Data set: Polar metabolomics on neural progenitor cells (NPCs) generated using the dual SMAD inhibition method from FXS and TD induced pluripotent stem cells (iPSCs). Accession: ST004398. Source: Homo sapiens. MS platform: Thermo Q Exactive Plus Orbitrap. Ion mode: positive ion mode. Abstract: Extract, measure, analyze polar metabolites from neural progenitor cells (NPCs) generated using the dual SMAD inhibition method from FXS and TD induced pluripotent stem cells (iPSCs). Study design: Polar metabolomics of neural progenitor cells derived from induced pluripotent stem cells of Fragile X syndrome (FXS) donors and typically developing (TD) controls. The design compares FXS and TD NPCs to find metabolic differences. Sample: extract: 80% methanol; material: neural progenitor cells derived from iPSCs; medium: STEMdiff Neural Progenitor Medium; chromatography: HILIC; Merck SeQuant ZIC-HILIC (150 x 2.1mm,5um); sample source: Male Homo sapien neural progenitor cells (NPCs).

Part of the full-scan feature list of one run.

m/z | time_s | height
563.977 | 718 | 9.1e4
226.122 | 718 | 4.6e4
150.066 | 720 | 5.8e4
152.057 | 720 | 5.8e4
100.025 | 720 | 5.4e4
197.128 | 720 | 5.3e4
185.154 | 720 | 4.8e4
218.139 | 720 | 4.7e4
83.050 | 720 | 4.6e4
362.211 | 720 | 3.9e4
137.096 | 720 | 3.3e4
186.008 | 721 | 4.3e4
123.117 | 721 | 3.3e4
125.060 | 723 | 5.1e4
280.984 | 724 | 8.4e4
259.957 | 724 | 5.6e4
273.189 | 724 | 5.5e4
389.345 | 724 | 4.0e4
213.123 | 724 | 3.6e4
300.891 | 726 | 1.3e5
217.950 | 726 | 1.1e5
322.965 | 726 | 6.5e4
183.975 | 727 | 6.4e4
359.916 | 727 | 4.8e4
140.071 | 727 | 4.4e4
171.156 | 727 | 4.4e4
184.133 | 728 | 3.6e4
213.094 | 728 | 3.2e4
232.169 | 728 | 3.0e4
203.007 | 730 | 4.9e5
205.004 | 730 | 7.8e4
180.904 | 730 | 5.7e4
181.031 | 730 | 5.3e4
197.017 | 730 | 4.4e4
322.873 | 730 | 4.2e4
199.132 | 730 | 3.8e4
124.938 | 730 | 3.6e4
218.984 | 731 | 1.5e5
281.939 | 731 | 7.5e4
107.086 | 731 | 4.4e4
204.123 | 731 | 3.6e4
177.127 | 731 | 3.4e4
313.175 | 731 | 3.3e4
169.122 | 733 | 6.0e4
219.983 | 733 | 5.3e4
143.118 | 733 | 4.8e4
417.376 | 733 | 4.4e4
236.164 | 733 | 3.6e4
122.081 | 734 | 2.8e5
157.170 | 734 | 9.3e4
204.007 | 734 | 6.4e4
137.984 | 734 | 5.3e4
207.138 | 734 | 4.3e4
187.108 | 734 | 4.2e4
186.912 | 736 | 6.0e4
105.034 | 736 | 5.3e4
95.050 | 736 | 3.9e4
128.954 | 737 | 3.6e5
201.972 | 737 | 1.9e5
122.006 | 737 | 1.4e5
223.954 | 737 | 1.4e5
303.921 | 737 | 9.6e4
242.999 | 737 | 9.4e4
120.972 | 737 | 8.2e4
222.920 | 737 | 8.0e4
221.017 | 737 | 7.9e4
244.033 | 737 | 6.0e4
182.118 | 737 | 4.9e4
302.965 | 737 | 4.4e4
123.060 | 737 | 3.5e4
201.160 | 737 | 3.4e4
228.196 | 737 | 3.1e4
174.076 | 737 | 3.0e4
164.930 | 739 | 2.6e5
487.213 | 739 | 7.6e4
213.148 | 739 | 4.4e4
239.932 | 739 | 4.0e4
199.096 | 739 | 3.2e4
220.925 | 740 | 2.1e5
144.927 | 740 | 8.8e4
186.944 | 740 | 7.1e4
324.216 | 740 | 5.4e4
340.884 | 740 | 5.1e4
198.001 | 740 | 4.3e4
185.154 | 741 | 5.0e4
171.157 | 741 | 4.3e4
215.139 | 741 | 4.1e4
187.097 | 741 | 4.1e4
124.052 | 741 | 3.8e4
230.138 | 741 | 3.1e4
242.907 | 743 | 6.4e4
197.153 | 743 | 4.9e4
233.149 | 744 | 1.0e5
186.124 | 744 | 6.3e4
139.075 | 744 | 4.8e4
165.070 | 744 | 4.7e4
203.223 | 746 | 7.2e4
325.160 | 746 | 6.5e4
289.053 | 746 | 5.0e4
255.097 | 746 | 4.3e4
169.094 | 747 | 3.2e5
289.041 | 747 | 7.5e4
214.253 | 747 | 6.1e4
365.105 | 747 | 6.0e4
201.123 | 747 | 4.8e4
121.101 | 747 | 4.6e4
147.105 | 749 | 8.2e4
221.149 | 749 | 7.1e4
198.112 | 749 | 7.1e4
216.123 | 749 | 4.7e4
96.081 | 750 | 5.3e5
388.022 | 750 | 1.1e5
257.153 | 750 | 7.5e4
225.196 | 750 | 6.4e4
241.179 | 750 | 5.0e4
277.179 | 750 | 4.8e4
127.075 | 750 | 4.6e4
101.108 | 751 | 2.1e5
215.154 | 751 | 1.4e5
250.051 | 751 | 9.1e4
464.004 | 751 | 9.0e4
120.102 | 751 | 8.4e4
212.106 | 751 | 7.9e4
82.066 | 751 | 5.6e4
161.082 | 751 | 5.6e4
285.200 | 751 | 5.5e4
166.123 | 751 | 5.0e4
137.107 | 751 | 4.8e4
226.180 | 751 | 4.6e4
232.169 | 751 | 4.0e4
516.426 | 751 | 3.8e4
442.023 | 753 | 1.1e5
214.099 | 753 | 1.0e5
315.272 | 753 | 6.4e4
200.164 | 753 | 5.8e4
188.092 | 753 | 5.5e4
120.056 | 753 | 5.4e4
182.092 | 753 | 4.2e4
115.076 | 753 | 3.5e4
407.054 | 754 | 1.1e5
344.080 | 754 | 8.5e4
130.091 | 754 | 8.0e4
74.095 | 754 | 6.8e4
268.211 | 754 | 6.5e4
763.091 | 754 | 6.1e4
200.128 | 754 | 5.8e4
106.087 | 754 | 4.9e4
208.169 | 754 | 4.7e4
95.049 | 754 | 4.2e4
99.044 | 754 | 4.1e4
194.045 | 756 | 4.6e5
212.055 | 756 | 3.5e5
385.072 | 756 | 2.8e5
173.128 | 756 | 2.2e5
425.139 | 756 | 1.3e5
401.050 | 756 | 9.5e4
709.090 | 756 | 9.1e4
105.034 | 756 | 7.5e4
703.081 | 756 | 7.4e4
395.165 | 756 | 7.3e4
422.035 | 756 | 6.9e4
492.182 | 756 | 6.7e4
80.518 | 756 | 6.5e4
410.176 | 756 | 5.7e4
122.060 | 756 | 5.5e4
190.126 | 756 | 5.0e4
286.055 | 757 | 6.2e5
258.060 | 757 | 4.4e5
687.110 | 757 | 3.8e5
147.107 | 757 | 1.5e5
240.050 | 757 | 1.4e5
147.118 | 757 | 1.2e5
421.181 | 757 | 7.3e4
383.129 | 757 | 6.5e4
400.054 | 757 | 6.4e4
176.034 | 757 | 6.2e4
156.149 | 757 | 5.2e4
178.097 | 757 | 5.1e4
129.102 | 759 | 6.3e5
148.110 | 759 | 1.8e5
588.128 | 759 | 8.2e4
147.121 | 759 | 6.2e4
366.040 | 760 | 5.0e5
555.146 | 760 | 1.5e5
490.151 | 760 | 8.9e4
143.118 | 760 | 6.6e4
388.181 | 760 | 5.5e4
194.154 | 760 | 5.0e4
150.027 | 760 | 4.5e4
213.094 | 761 | 5.3e4
176.092 | 761 | 4.8e4
223.075 | 761 | 3.9e4
358.200 | 763 | 1.7e5
464.018 | 763 | 1.0e5
190.050 | 763 | 5.5e4
216.123 | 763 | 5.4e4
186.149 | 763 | 5.1e4
197.153 | 763 | 4.8e4
485.999 | 763 | 4.6e4
148.119 | 763 | 4.6e4
210.108 | 764 | 1.0e5
193.108 | 764 | 4.8e4
150.066 | 764 | 4.6e4
85.065 | 764 | 3.9e4
191.077 | 766 | 2.8e5
209.074 | 766 | 1.4e5
251.135 | 766 | 9.0e4
231.069 | 766 | 6.6e4
249.067 | 766 | 6.3e4
124.112 | 766 | 5.1e4
271.226 | 766 | 4.5e4
508.002 | 766 | 4.2e4
267.059 | 767 | 1.2e5
205.004 | 767 | 6.3e4
365.105 | 767 | 5.4e4
365.036 | 767 | 5.1e4
311.022 | 767 | 4.6e4
209.117 | 767 | 4.4e4
169.095 | 769 | 3.8e5
289.041 | 769 | 8.2e4
188.128 | 769 | 7.4e4
311.035 | 769 | 6.3e4
417.376 | 769 | 4.2e4
111.081 | 769 | 3.7e4
115.050 | 769 | 3.6e4
289.053 | 770 | 6.9e4
144.077 | 770 | 4.9e4
135.066 | 770 | 4.4e4
125.060 | 770 | 4.3e4
121.076 | 770 | 4.3e4
226.086 | 770 | 3.7e4
222.920 | 771 | 5.6e4
165.102 | 771 | 4.5e4
180.904 | 771 | 4.3e4
159.100 | 771 | 4.1e4
142.948 | 773 | 5.3e5
262.907 | 773 | 1.0e5
242.999 | 773 | 9.0e4
300.891 | 773 | 7.3e4
186.008 | 773 | 4.9e4
104.107 | 774 | 4.9e5
203.006 | 774 | 3.9e5
300.983 | 774 | 6.6e4
242.907 | 774 | 5.7e4
123.092 | 774 | 5.0e4
164.008 | 774 | 4.2e4
217.950 | 776 | 6.3e4
181.031 | 776 | 4.8e4
182.118 | 777 | 5.1e4
137.984 | 777 | 4.3e4
219.983 | 777 | 4.3e4
88.095 | 777 | 4.2e4
158.922 | 779 | 5.8e4
184.133 | 779 | 5.6e4
139.050 | 779 | 5.3e4
175.097 | 780 | 2.3e5
175.143 | 780 | 1.6e5
171.138 | 780 | 6.0e4
137.107 | 780 | 4.7e4
108.081 | 780 | 4.6e4
436.341 | 780 | 4.6e4
95.049 | 780 | 4.3e4
164.070 | 780 | 3.7e4
172.146 | 781 | 7.0e4
236.164 | 781 | 5.5e4
165.070 | 781 | 5.1e4
183.974 | 781 | 4.8e4
175.112 | 783 | 5.8e5
175.109 | 783 | 2.9e5
317.059 | 783 | 1.8e5
175.106 | 783 | 1.8e5
157.108 | 783 | 1.5e5
175.134 | 783 | 1.4e5
175.193 | 783 | 1.1e5
254.092 | 783 | 9.6e4
220.112 | 783 | 9.3e4
83.050 | 783 | 5.5e4
246.170 | 783 | 5.2e4
269.247 | 783 | 5.0e4
140.071 | 783 | 4.6e4
109.065 | 783 | 4.4e4
213.148 | 783 | 4.2e4
127.075 | 783 | 3.9e4
237.081 | 784 | 2.0e5
70.065 | 784 | 1.1e5
317.047 | 784 | 1.1e5
235.056 | 784 | 8.2e4
241.064 | 784 | 7.0e4
339.041 | 784 | 6.8e4
122.097 | 784 | 5.9e4
157.145 | 784 | 5.4e4
152.107 | 784 | 5.1e4
371.200 | 784 | 5.1e4
160.181 | 784 | 5.1e4
171.157 | 784 | 5.0e4
386.206 | 786 | 5.7e5
213.075 | 786 | 1.6e5
114.103 | 786 | 9.1e4
150.103 | 786 | 7.9e4
114.128 | 786 | 5.6e4
218.139 | 786 | 5.3e4
241.179 | 786 | 4.8e4
349.230 | 787 | 3.9e5
179.090 | 787 | 1.5e5
201.135 | 787 | 8.9e4
180.074 | 787 | 6.1e4
373.054 | 787 | 5.7e4
150.091 | 787 | 5.5e4
395.037 | 787 | 4.8e4
313.075 | 787 | 4.3e4
175.111 | 789 | 6.1e5
219.083 | 789 | 4.8e5
238.115 | 789 | 3.4e5
371.212 | 789 | 2.4e5
175.131 | 789 | 1.9e5
295.077 | 789 | 1.6e5
175.102 | 789 | 1.1e5
173.996 | 789 | 1.0e5
175.090 | 789 | 8.5e4
277.073 | 789 | 6.9e4
393.194 | 789 | 6.7e4
253.096 | 789 | 6.3e4
123.058 | 789 | 5.8e4
127.050 | 789 | 5.5e4
88.078 | 789 | 5.3e4
303.920 | 789 | 4.4e4
175.142 | 790 | 2.0e5
215.154 | 790 | 7.6e4
96.056 | 790 | 6.3e4
187.108 | 790 | 5.7e4
213.094 | 790 | 4.4e4
201.123 | 790 | 4.2e4
175.125 | 791 | 6.0e5
175.094 | 791 | 1.9e5
177.126 | 791 | 1.0e5
175.137 | 791 | 9.7e4
259.075 | 791 | 8.7e4
339.029 | 791 | 6.9e4
121.076 | 791 | 5.1e4
336.092 | 791 | 4.7e4
176.250 | 793 | 1.2e5
177.119 | 793 | 9.2e4
295.065 | 793 | 8.1e4
238.180 | 793 | 6.6e4
131.129 | 793 | 5.6e4
176.143 | 793 | 5.6e4
173.998 | 794 | 1.0e5
107.086 | 794 | 5.4e4
125.060 | 794 | 4.7e4
196.126 | 794 | 4.5e4
377.229 | 796 | 7.6e4
185.154 | 796 | 6.6e4
209.117 | 796 | 6.0e4
197.128 | 796 | 5.5e4
113.060 | 796 | 5.2e4
151.112 | 796 | 4.6e4
195.101 | 796 | 3.9e4
174.131 | 796 | 3.3e4
175.111 | 797 | 4.8e5
169.086 | 797 | 6.0e4
193.108 | 797 | 5.7e4
124.052 | 797 | 5.5e4
165.102 | 797 | 5.1e4
173.128 | 797 | 4.8e4
95.050 | 799 | 4.8e4
150.066 | 800 | 5.7e4
131.089 | 800 | 3.4e4
142.061 | 801 | 6.3e4
271.226 | 803 | 4.6e4
216.123 | 804 | 4.9e4
190.050 | 804 | 4.4e4
218.984 | 806 | 1.1e5
116.053 | 806 | 6.1e4
181.097 | 806 | 4.8e4
83.050 | 806 | 4.4e4
181.086 | 806 | 4.1e4
163.033 | 806 | 4.1e4
220.925 | 807 | 2.0e5
186.222 | 807 | 4.8e4
115.054 | 807 | 4.7e4
133.086 | 807 | 4.3e4
213.148 | 807 | 4.1e4
142.052 | 807 | 4.1e4
97.084 | 807 | 3.9e4
184.133 | 809 | 4.8e4
196.126 | 809 | 3.5e4
190.126 | 810 | 5.5e4
91.029 | 810 | 5.2e4
88.095 | 810 | 3.8e4
153.066 | 811 | 6.4e4
194.154 | 811 | 5.2e4
207.138 | 811 | 5.1e4
82.066 | 813 | 5.3e4
204.007 | 813 | 5.1e4
182.092 | 813 | 5.0e4
315.272 | 813 | 4.6e4
106.087 | 814 | 5.1e4
436.342 | 814 | 4.9e4
123.092 | 814 | 4.1e4
196.118 | 814 | 3.7e4
